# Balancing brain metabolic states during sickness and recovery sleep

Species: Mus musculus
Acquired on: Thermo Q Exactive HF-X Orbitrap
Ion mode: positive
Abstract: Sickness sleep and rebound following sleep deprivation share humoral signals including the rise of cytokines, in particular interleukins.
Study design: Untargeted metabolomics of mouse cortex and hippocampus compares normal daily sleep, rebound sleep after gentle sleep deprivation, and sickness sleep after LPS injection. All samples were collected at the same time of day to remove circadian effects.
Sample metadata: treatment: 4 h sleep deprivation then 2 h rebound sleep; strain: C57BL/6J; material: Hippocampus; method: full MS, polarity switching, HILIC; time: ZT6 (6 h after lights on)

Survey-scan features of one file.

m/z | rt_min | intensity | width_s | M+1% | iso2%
254.948 | 10.77 | 3.3e5 | 16 | - | -
84.044 | 10.79 | 5.6e6 | 8 | 4 | -
102.055 | 10.79 | 1.6e6 | 8 | - | -
158.044 | 10.79 | 8.5e5 | 9 | - | -
136.039 | 10.79 | 6.0e5 | 6 | - | -
245.076 | 10.79 | 4.8e5 | 8 | - | -
111.080 | 10.79 | 4.5e5 | 44 | - | -
168.123 | 10.79 | 2.7e5 | 83 | - | -
114.066 | 10.81 | 5.4e6 | 21 | - | -
128.107 | 10.81 | 3.7e6 | 113 | 9 | -
176.951 | 10.81 | 3.3e6 | 4 | - | -
125.071 | 10.81 | 1.8e6 | 219 | - | -
123.040 | 10.81 | 8.5e5 | 35 | - | -
164.066 | 10.81 | 5.4e5 | 7 | - | -
119.089 | 10.81 | 5.0e5 | 106 | - | -
212.118 | 10.81 | 4.4e5 | 3 | - | -
119.085 | 10.81 | 3.9e5 | 89 | - | -
709.644 | 10.81 | 3.5e5 | 8 | - | -
185.055 | 10.81 | 3.0e5 | 6 | - | -
151.096 | 10.83 | 4.5e5 | 33 | - | -
129.127 | 10.83 | 3.3e5 | 18 | - | -
374.903 | 10.85 | 3.5e6 | 12 | 13 | 15
415.930 | 10.85 | 3.1e6 | 13 | 13 | 15
194.981 | 10.85 | 1.7e6 | 18 | - | -
621.316 | 10.85 | 1.0e6 | 16 | - | -
315.941 | 10.85 | 9.1e5 | 20 | - | -
585.815 | 10.85 | 6.0e5 | 16 | - | -
409.851 | 10.85 | 5.7e5 | 17 | - | -
572.814 | 10.85 | 4.9e5 | 12 | - | -
153.127 | 10.85 | 3.4e5 | 16 | - | -
218.110 | 10.85 | 3.2e5 | 75 | - | -
78.994 | 10.85 | 3.2e5 | 4 | - | -
88.232 | 10.87 | 5.9e6 | 12 | - | -
550.867 | 10.87 | 5.7e6 | 10 | 15 | 10
88.233 | 10.87 | 4.4e6 | 12 | - | -
239.966 | 10.87 | 2.6e6 | 17 | - | -
257.977 | 10.87 | 2.5e6 | 20 | 12 | 18
726.830 | 10.87 | 2.0e6 | 9 | - | -
194.994 | 10.87 | 1.8e6 | 14 | - | -
132.223 | 10.87 | 7.9e5 | 11 | - | -
97.005 | 10.87 | 7.5e5 | 14 | - | -
721.887 | 10.87 | 6.9e5 | 10 | - | -
621.692 | 10.87 | 6.9e5 | 17 | - | -
132.224 | 10.87 | 6.3e5 | 11 | - | -
584.817 | 10.87 | 4.4e5 | 11 | - | -
241.964 | 10.87 | 4.1e5 | 19 | - | -
95.995 | 10.87 | 4.0e5 | 12 | - | -
316.938 | 10.87 | 3.9e5 | 7 | - | -
80.973 | 10.87 | 3.9e5 | 13 | - | -
122.060 | 10.87 | 2.9e5 | 8 | - | -
902.793 | 10.88 | 5.6e5 | 12 | - | -
450.878 | 10.88 | 4.9e5 | 12 | - | -
354.870 | 10.88 | 4.0e5 | 12 | - | -
194.785 | 10.88 | 3.3e5 | 21 | - | -
78.317 | 10.88 | 3.2e5 | 10 | - | -
238.961 | 10.88 | 2.8e5 | 16 | - | -
155.070 | 10.88 | 2.8e5 | 104 | - | -
352.989 | 10.90 | 2.4e6 | 13 | - | -
176.961 | 10.90 | 1.5e6 | 10 | - | -
194.017 | 10.90 | 1.3e6 | 11 | - | -
545.924 | 10.90 | 1.2e6 | 10 | - | -
728.819 | 10.90 | 7.8e5 | 9 | - | -
177.657 | 10.90 | 6.4e5 | 13 | - | -
176.288 | 10.90 | 6.0e5 | 13 | - | -
352.960 | 10.90 | 5.9e5 | 10 | - | -
897.851 | 10.90 | 5.4e5 | 11 | - | -
351.014 | 10.90 | 3.9e5 | 8 | - | -
78.316 | 10.90 | 3.9e5 | 12 | - | -
193.214 | 10.90 | 3.1e5 | 9 | - | -
158.956 | 10.90 | 2.8e5 | 17 | - | -
273.917 | 10.90 | 2.7e5 | 21 | - | -
176.950 | 10.92 | 4.6e6 | 6 | - | -
195.001 | 10.92 | 4.0e6 | 19 | - | -
193.975 | 10.92 | 2.6e6 | 19 | - | -
95.996 | 10.92 | 2.3e6 | 16 | - | -
352.917 | 10.92 | 1.9e6 | 10 | - | -
392.914 | 10.92 | 1.4e6 | 12 | - | -
176.983 | 10.92 | 1.3e6 | 10 | - | -
238.037 | 10.92 | 8.0e5 | 6 | - | -
621.567 | 10.92 | 6.6e5 | 13 | - | -
291.081 | 10.92 | 5.0e5 | 9 | - | -
251.046 | 10.92 | 3.0e5 | 32 | - | -
371.965 | 10.92 | 2.9e5 | 8 | - | -
176.978 | 10.94 | 3.8e6 | 6 | - | -
352.944 | 10.94 | 3.5e6 | 11 | - | -
176.963 | 10.94 | 2.3e6 | 11 | - | -
552.855 | 10.94 | 1.9e6 | 14 | - | -
193.990 | 10.94 | 1.7e6 | 7 | - | -
352.954 | 10.94 | 1.5e6 | 12 | - | -
282.990 | 10.94 | 1.1e6 | 20 | - | -
281.993 | 10.94 | 9.3e5 | 14 | - | -
352.910 | 10.94 | 8.5e5 | 7 | - | -
308.080 | 10.94 | 6.3e5 | 9 | - | -
140.949 | 10.94 | 4.8e5 | 3 | - | -
177.977 | 10.94 | 4.6e5 | 17 | - | -
200.990 | 10.94 | 4.3e5 | 18 | - | -
408.853 | 10.94 | 4.2e5 | 12 | - | -
193.993 | 10.96 | 2.9e6 | 11 | - | -
140.010 | 10.96 | 1.8e6 | 14 | - | -
176.958 | 10.96 | 1.3e6 | 12 | - | -
